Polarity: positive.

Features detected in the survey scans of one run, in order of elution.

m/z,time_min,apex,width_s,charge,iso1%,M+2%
498.504,15.28,6.4e1,5,-,-,-
467.437,15.28,5.9e1,3,-,-,-
436.377,15.28,5.0e1,4,-,-,-
448.396,15.28,3.6e1,3,-,-,-
424.370,15.29,7.9e1,5,-,-,-
512.419,15.29,7.4e1,9,-,-,-
622.618,15.29,5.9e1,5,-,-,-
646.636,15.29,5.0e1,7,-,-,-
581.586,15.29,4.1e1,6,-,-,-
349.283,15.29,4.0e1,5,-,-,-
630.480,15.29,3.9e1,8,-,-,-
438.388,15.30,9.6e1,6,-,-,-
512.526,15.30,6.6e1,12,1,37,-
527.440,15.30,6.1e1,5,-,-,-
588.553,15.30,6.1e1,5,-,-,-
497.489,15.30,5.7e1,6,-,-,-
465.404,15.30,5.6e1,6,-,-,-
394.350,15.30,5.2e1,14,-,-,-
561.525,15.30,4.7e1,10,-,-,-
660.647,15.30,3.8e1,4,-,-,-
462.408,15.30,3.7e1,4,-,-,-
649.641,15.30,3.1e1,7,-,-,-
100.014,15.31,9.6e1,43,-,-,-
572.453,15.31,8.8e1,5,-,-,-
466.434,15.31,8.3e1,4,-,-,-
493.458,15.31,6.2e1,5,-,-,-
533.491,15.31,6.0e1,16,-,-,-
526.548,15.31,4.5e1,5,-,-,-
673.540,15.31,4.1e1,7,-,-,-
595.607,15.31,3.3e1,4,-,-,-
628.508,15.31,6.3e1,9,-,-,-
746.571,15.31,5.9e1,6,-,-,-
479.436,15.31,5.5e1,5,-,-,-
483.477,15.31,4.9e1,4,-,-,-
644.636,15.31,3.0e1,2,-,-,-
580.582,15.32,6.8e1,8,-,-,-
513.438,15.32,6.3e1,6,-,-,-
475.407,15.32,6.3e1,13,-,-,-
101.510,15.32,5.9e1,43,-,-,-
636.642,15.32,5.6e1,8,-,-,-
516.461,15.32,5.1e1,5,-,-,-
156.996,15.32,4.8e1,11,-,-,-
557.468,15.32,4.8e1,3,-,-,-
664.678,15.32,4.3e1,4,-,-,-
533.373,15.32,3.6e1,5,-,-,-
672.536,15.33,6.4e1,13,-,-,-
602.579,15.33,5.6e1,5,-,-,-
554.460,15.33,5.2e1,4,-,-,-
379.310,15.33,5.2e1,7,-,-,-
633.612,15.33,4.3e1,8,-,-,-
605.585,15.33,4.1e1,9,-,-,-
593.593,15.33,3.9e1,15,-,-,-
614.495,15.34,1.1e2,18,-,-,-
618.608,15.34,6.8e1,8,-,-,-
608.620,15.34,6.3e1,4,-,-,-
616.593,15.34,5.9e1,7,-,-,-
622.634,15.34,5.8e1,5,-,-,-
502.436,15.34,5.4e1,10,-,-,-
302.902,15.34,3.7e1,12,-,-,-
433.361,15.34,3.7e1,4,-,-,-
163.994,15.34,3.4e1,5,-,-,-
486.399,15.34,3.0e1,6,-,-,-
480.465,15.35,1.1e2,6,-,-,-
566.566,15.35,9.0e1,19,-,-,-
530.472,15.35,8.7e1,18,-,-,-
602.567,15.35,6.5e1,10,-,-,-
554.574,15.35,6.0e1,5,-,-,-
610.630,15.35,5.3e1,4,-,-,-
451.397,15.35,5.2e1,4,-,-,-
149.026,15.35,5.1e1,15,-,-,-
442.437,15.35,4.8e1,4,-,-,-
391.292,15.35,4.1e1,6,-,-,-
663.483,15.35,3.9e1,8,-,-,-
426.411,15.35,3.8e1,13,-,-,-
589.556,15.35,3.5e1,3,-,-,-
256.265,15.35,3.3e1,5,-,-,-
556.463,15.36,1.1e2,16,-,-,-
537.515,15.36,6.7e1,5,-,-,-
650.665,15.36,6.3e1,14,-,-,-
527.429,15.36,5.6e1,4,-,-,-
158.969,15.36,5.1e1,4,-,-,-
662.654,15.36,4.3e1,6,1,62,-
760.579,15.36,4.3e1,7,-,-,-
103.959,15.36,3.9e1,27,-,-,-
338.345,15.36,3.9e1,4,-,-,-
273.173,15.36,3.4e1,12,-,-,-
393.322,15.36,3.2e1,7,-,-,-
617.475,15.36,3.0e1,4,-,-,-
371.109,15.36,8.9e1,6,1,37,29
335.281,15.36,8.7e1,3,-,-,-
540.453,15.36,7.6e1,13,-,-,-
545.475,15.36,6.1e1,8,-,-,-
487.385,15.36,5.8e1,6,-,-,-
450.401,15.36,5.6e1,8,-,-,-
601.527,15.36,5.3e1,3,-,-,-
554.187,15.36,5.1e1,5,-,-,-
449.384,15.36,5.0e1,11,-,-,-
421.356,15.36,5.0e1,5,-,-,-
540.561,15.36,4.8e1,5,-,-,-
553.557,15.36,4.3e1,11,-,-,-
686.557,15.36,4.2e1,4,-,-,-
407.344,15.36,3.5e1,9,-,-,-
368.316,15.36,3.5e1,3,-,-,-
420.354,15.36,3.2e1,6,-,-,-
506.481,15.37,1.1e2,4,-,-,-
438.396,15.37,9.4e1,9,-,-,-
564.554,15.37,8.8e1,8,-,-,-
101.012,15.37,4.8e1,47,-,-,-
674.673,15.37,4.5e1,5,-,-,-
621.622,15.37,4.3e1,9,-,-,-
567.580,15.37,3.9e1,17,-,-,-
172.982,15.37,3.8e1,3,-,-,-
568.482,15.37,3.7e1,5,-,-,-
577.415,15.37,3.3e1,5,-,-,-
560.519,15.38,1.0e2,11,-,-,-
584.486,15.38,8.5e1,8,-,-,-
485.399,15.38,6.7e1,7,-,-,-
468.387,15.38,6.4e1,5,-,-,-
411.362,15.38,5.3e1,6,-,-,-
453.417,15.38,5.0e1,10,-,-,-
513.422,15.38,5.0e1,4,-,-,-
433.353,15.38,4.6e1,6,-,-,-
660.507,15.38,4.3e1,8,-,-,-
117.965,15.38,3.4e1,12,-,-,-
597.511,15.38,3.4e1,3,-,-,-
434.373,15.38,3.3e1,14,-,-,-
140.963,15.38,3.3e1,14,-,-,-
224.995,15.38,3.2e1,12,-,-,-
300.908,15.38,3.2e1,5,-,-,-
571.480,15.39,8.4e1,28,-,-,-
604.588,15.39,7.1e1,7,-,-,-
634.636,15.39,6.9e1,8,-,-,-
588.559,15.39,6.7e1,6,-,-,-
555.462,15.39,5.3e1,6,-,-,-
790.603,15.39,5.3e1,37,-,-,-
435.366,15.39,4.6e1,5,-,-,-
676.676,15.39,4.6e1,5,-,-,-
662.670,15.39,4.4e1,6,-,-,-
644.621,15.39,3.7e1,5,-,-,-
611.623,15.39,3.5e1,4,-,-,-
538.530,15.40,1.1e2,5,-,-,-
562.538,15.40,1.0e2,22,-,-,-
401.293,15.40,7.4e1,14,-,-,-
485.391,15.40,6.1e1,6,-,-,-
634.639,15.40,5.9e1,12,-,-,-
747.587,15.40,4.0e1,6,-,-,-
623.650,15.40,3.9e1,5,-,-,-
674.659,15.40,3.9e1,13,-,-,-
472.489,15.40,3.4e1,8,-,-,-
546.507,15.41,1.1e2,5,-,-,-
518.477,15.41,9.7e1,31,-,-,-
618.603,15.41,7.7e1,5,-,-,-
380.334,15.41,5.8e1,10,-,-,-
453.409,15.41,5.4e1,5,-,-,-
619.460,15.41,4.6e1,5,-,-,-
703.549,15.41,4.6e1,10,-,-,-
660.654,15.41,4.4e1,5,-,-,-
399.322,15.41,4.0e1,4,-,-,-
481.460,15.42,7.3e1,18,-,-,-
558.500,15.42,6.5e1,4,-,-,-
543.465,15.42,6.4e1,5,-,-,-
559.497,15.42,5.6e1,3,-,-,-
591.564,15.42,5.3e1,5,-,-,-
341.918,15.42,3.4e1,5,-,-,-
590.569,15.42,7.9e1,15,-,-,-
423.359,15.42,7.0e1,3,-,-,-
561.518,15.42,5.7e1,6,-,-,-
760.595,15.42,3.8e1,4,-,-,-
282.282,15.42,3.7e1,19,-,-,-
748.595,15.42,3.1e1,7,-,-,-
493.450,15.43,6.6e1,7,-,-,-
632.626,15.43,6.3e1,5,-,-,-
377.320,15.43,3.5e1,3,-,-,-
566.567,15.44,9.7e1,6,-,-,-
560.528,15.44,9.6e1,11,-,-,-
521.492,15.44,8.4e1,10,-,-,-
423.349,15.44,6.6e1,4,-,-,-
498.512,15.44,6.4e1,9,-,-,-
497.496,15.44,6.1e1,5,-,-,-
563.531,15.44,6.0e1,4,-,-,-
451.397,15.44,5.9e1,4,-,-,-
421.362,15.44,5.4e1,6,-,-,-
439.390,15.44,5.1e1,8,-,-,-
716.577,15.44,4.6e1,4,-,-,-
363.287,15.44,4.6e1,3,-,-,-
609.620,15.44,4.5e1,12,-,-,-
647.625,15.44,4.1e1,4,-,-,-
702.557,15.45,8.5e1,7,-,-,-
540.456,15.45,7.4e1,6,-,-,-
158.969,15.45,6.0e1,3,-,-,-
513.412,15.45,5.4e1,4,-,-,-
174.965,15.45,4.7e1,5,-,-,-
154.994,15.45,3.7e1,5,-,-,-
460.387,15.45,3.5e1,2,-,-,-
188.981,15.45,3.3e1,10,-,-,-
452.411,15.46,1.0e2,15,-,-,-
586.520,15.46,9.1e1,4,-,-,-
615.514,15.46,6.8e1,6,-,-,-
746.579,15.46,5.9e1,4,1,62,-
541.450,15.46,4.3e1,7,-,-,-
704.556,15.46,3.5e1,8,-,-,-
558.509,15.47,7.6e1,5,-,-,-
493.455,15.47,6.9e1,10,-,-,-
479.434,15.47,5.7e1,9,-,-,-
659.525,15.47,5.1e1,5,-,-,-
457.352,15.47,3.9e1,10,-,-,-
744.587,15.47,3.8e1,15,1,63,-
409.367,15.47,3.7e1,6,-,-,-
688.671,15.47,3.4e1,6,-,-,-
665.672,15.47,3.0e1,3,-,-,-
410.354,15.47,1.0e2,7,-,-,-
492.460,15.47,9.5e1,12,-,-,-
584.501,15.47,8.2e1,2,-,-,-
483.466,15.47,7.0e1,5,-,-,-
380.328,15.47,6.1e1,7,-,-,-
672.539,15.47,5.1e1,5,-,-,-
641.539,15.47,4.2e1,5,-,-,-
485.490,15.47,2.9e1,7,-,-,-
466.434,15.48,1.0e2,7,-,-,-
424.371,15.48,9.4e1,24,-,-,-
113.968,15.48,8.8e1,52,-,-,-
549.521,15.48,8.0e1,13,-,-,-
622.632,15.48,6.5e1,5,-,-,-
545.486,15.48,6.1e1,11,-,-,-
607.603,15.48,5.5e1,8,-,-,-
425.381,15.48,4.7e1,4,-,-,-
357.271,15.48,4.7e1,5,-,-,-
642.615,15.48,4.1e1,2,-,-,-
674.500,15.48,3.9e1,5,-,-,-
623.647,15.48,3.6e1,4,-,-,-
458.365,15.48,3.3e1,5,-,-,-
429.312,15.48,3.1e1,4,-,-,-
410.361,15.49,1.0e2,7,-,-,-
145.960,15.49,7.7e1,39,-,-,-
271.277,15.49,6.9e1,3,-,-,-
568.583,15.49,6.3e1,16,-,-,-
630.613,15.49,5.5e1,5,-,-,-
565.563,15.49,5.2e1,3,-,-,-
158.966,15.49,5.0e1,4,-,-,-
716.559,15.49,4.8e1,3,-,-,-
393.321,15.49,4.2e1,3,-,-,-
409.361,15.49,3.9e1,9,-,-,-
460.374,15.49,3.9e1,4,-,-,-
707.492,15.49,3.7e1,6,-,-,-
397.353,15.49,3.2e1,4,-,-,-
715.211,15.49,3.1e1,3,-,-,-
500.519,15.49,3.1e1,3,-,-,-
678.256,15.49,3.0e1,8,-,-,-
512.528,15.50,7.4e1,6,-,-,-
461.390,15.50,5.0e1,7,-,-,-
302.907,15.50,3.3e1,4,-,-,-
442.447,15.50,3.2e1,4,-,-,-
478.442,15.51,8.1e1,7,-,-,-
284.917,15.51,7.4e1,7,-,-,-
470.472,15.51,7.2e1,9,-,-,-
408.365,15.51,6.1e1,26,-,-,-
473.374,15.51,5.6e1,7,-,-,-
595.601,15.51,4.6e1,2,-,-,-
163.993,15.51,3.2e1,16,-,-,-
354.292,15.51,3.1e1,7,-,-,-
486.504,15.51,3.1e1,4,-,-,-
498.503,15.52,8.4e1,4,-,-,-
335.282,15.52,8.3e1,10,-,-,-
422.378,15.52,7.6e1,11,-,-,-
478.449,15.52,7.3e1,5,-,-,-
746.585,15.52,6.2e1,4,-,-,-
477.426,15.52,5.4e1,8,-,-,-
453.786,15.52,4.5e1,2,-,-,-
488.418,15.52,4.4e1,4,-,-,-
313.916,15.52,3.7e1,4,-,-,-
469.354,15.52,3.1e1,3,-,-,-
604.583,15.53,8.4e1,8,-,-,-
530.470,15.53,7.8e1,16,-,-,-
525.524,15.53,6.6e1,21,-,-,-
636.639,15.53,6.2e1,5,-,-,-
380.335,15.53,5.6e1,5,-,-,-
698.626,15.53,4.6e1,4,-,-,-
462.408,15.53,4.4e1,7,-,-,-
415.307,15.53,4.3e1,13,-,-,-
527.537,15.53,4.2e1,5,-,-,-
429.326,15.53,4.0e1,3,-,-,-
480.450,15.53,9.6e1,5,-,-,-
606.600,15.53,8.5e1,21,-,-,-
438.395,15.53,7.9e1,4,-,-,-
554.566,15.53,6.9e1,12,-,-,-
624.647,15.53,5.5e1,11,-,-,-
567.572,15.53,5.3e1,10,-,-,-
616.476,15.53,4.1e1,6,-,-,-
651.658,15.53,3.9e1,9,-,-,-
156.994,15.53,3.7e1,5,-,-,-
377.323,15.53,3.7e1,7,-,-,-
487.388,15.54,5.5e1,6,-,-,-
579.580,15.54,5.2e1,4,-,-,-
411.365,15.54,4.9e1,6,-,-,-
581.585,15.54,4.4e1,4,-,-,-
245.887,15.54,4.4e1,6,-,-,-
351.280,15.54,3.9e1,5,-,-,-
291.254,15.54,3.8e1,8,-,-,-
482.471,15.55,1.1e2,5,-,-,-
592.592,15.55,9.2e1,6,-,-,-
511.502,15.55,8.9e1,8,-,-,-
146.985,15.55,7.3e1,38,-,-,-
543.469,15.55,6.2e1,7,-,-,-
561.522,15.55,6.0e1,4,-,-,-
597.507,15.55,5.6e1,9,-,-,-
391.295,15.55,5.3e1,7,-,-,-
489.412,15.55,5.2e1,3,-,-,-
515.429,15.55,5.0e1,12,-,-,-
449.375,15.55,4.9e1,8,-,-,-
159.973,15.55,3.7e1,32,-,-,-
663.475,15.55,3.4e1,5,-,-,-
102.095,15.55,3.2e1,10,-,-,-
256.270,15.55,3.0e1,5,-,-,-
618.597,15.56,7.6e1,5,-,-,-
241.888,15.56,5.7e1,8,-,-,-
158.967,15.56,4.3e1,3,-,-,-
834.618,15.56,3.2e1,4,-,-,-
542.448,15.57,1.0e2,22,-,-,-
702.550,15.57,9.1e1,6,-,-,-
484.493,15.57,8.0e1,30,-,-,-
571.478,15.57,7.7e1,7,-,-,-
436.382,15.57,7.0e1,5,-,-,-
527.447,15.57,6.9e1,12,-,-,-
547.507,15.57,6.6e1,8,-,-,-
475.410,15.57,6.0e1,6,-,-,-
660.642,15.57,5.0e1,5,-,-,-
678.270,15.57,3.4e1,6,-,-,-
528.559,15.57,3.2e1,5,-,-,-
465.421,15.58,6.9e1,5,-,-,-
617.576,15.58,5.0e1,4,-,-,-
672.529,15.58,4.5e1,7,-,-,-
300.902,15.58,3.5e1,12,-,-,-
313.910,15.58,3.5e1,3,-,-,-
422.370,15.58,6.0e1,2,-,-,-
589.549,15.58,5.8e1,13,-,-,-
142.992,15.58,5.6e1,10,-,-,-
500.415,15.58,4.1e1,11,-,-,-
174.960,15.58,3.6e1,5,-,-,-
549.520,15.59,9.3e1,8,-,-,-
523.502,15.59,9.0e1,11,-,-,-
553.550,15.59,6.2e1,11,-,-,-
616.592,15.59,5.7e1,8,-,-,-
149.029,15.59,5.5e1,4,-,-,-
291.258,15.59,4.4e1,12,-,-,-
645.631,15.59,3.4e1,6,-,-,-
523.510,15.60,9.0e1,6,-,-,-
577.556,15.60,6.5e1,6,-,-,-
644.618,15.60,6.5e1,6,-,-,-
527.435,15.60,6.5e1,14,-,-,-
447.366,15.60,5.7e1,17,-,-,-
491.442,15.60,5.4e1,19,-,-,-
595.598,15.60,5.4e1,4,-,-,-
467.435,15.60,5.2e1,4,-,-,-
605.582,15.60,4.2e1,4,-,-,-
245.883,15.60,4.2e1,11,-,-,-
688.675,15.60,4.1e1,6,-,-,-
927.260,15.60,3.2e1,10,-,-,-
507.473,15.61,8.4e1,33,-,-,-
632.620,15.61,7.6e1,9,-,-,-
474.404,15.61,4.0e1,6,-,-,-
444.344,15.61,3.1e1,6,-,-,-
224.996,15.61,2.9e1,5,-,-,-
580.586,15.62,1.1e2,4,-,-,-
466.429,15.62,1.0e2,17,-,-,-
537.523,15.62,9.2e1,16,-,-,-
141.990,15.62,8.8e1,5,-,-,-
531.471,15.62,6.3e1,14,-,-,-
479.435,15.62,5.8e1,9,-,-,-
531.387,15.62,5.5e1,3,-,-,-
703.553,15.62,3.8e1,5,-,-,-
485.386,15.63,1.1e2,6,1,43,-
335.280,15.63,9.7e1,4,-,-,-
618.607,15.63,9.0e1,5,-,-,-
561.524,15.63,8.5e1,20,-,-,-
582.595,15.63,7.9e1,6,-,-,-
615.513,15.63,7.6e1,5,-,-,-
610.634,15.63,5.6e1,6,-,-,-
241.891,15.63,5.6e1,4,-,-,-
462.397,15.63,5.6e1,11,-,-,-
569.480,15.63,5.4e1,4,-,-,-
790.607,15.63,5.0e1,14,-,-,-
568.482,15.63,4.9e1,3,-,-,-
457.353,15.63,4.3e1,5,-,-,-
469.364,15.63,4.2e1,4,-,-,-
678.278,15.63,3.7e1,4,-,-,-
156.992,15.63,3.3e1,6,-,-,-
712.633,15.63,3.1e1,5,-,-,-
558.503,15.64,8.0e1,14,-,-,-
563.547,15.64,7.0e1,4,-,-,-
380.328,15.64,6.4e1,4,-,-,-
577.404,15.64,5.4e1,5,-,-,-
499.509,15.64,4.3e1,3,-,-,-
158.963,15.64,3.7e1,5,-,-,-
504.457,15.64,8.4e1,24,-,-,-
746.582,15.64,5.7e1,4,-,-,-
489.425,15.64,5.6e1,5,-,-,-
458.366,15.64,4.1e1,13,-,-,-
632.611,15.65,7.7e1,16,-,-,-
491.432,15.65,6.5e1,3,-,-,-
436.386,15.65,6.4e1,7,-,-,-
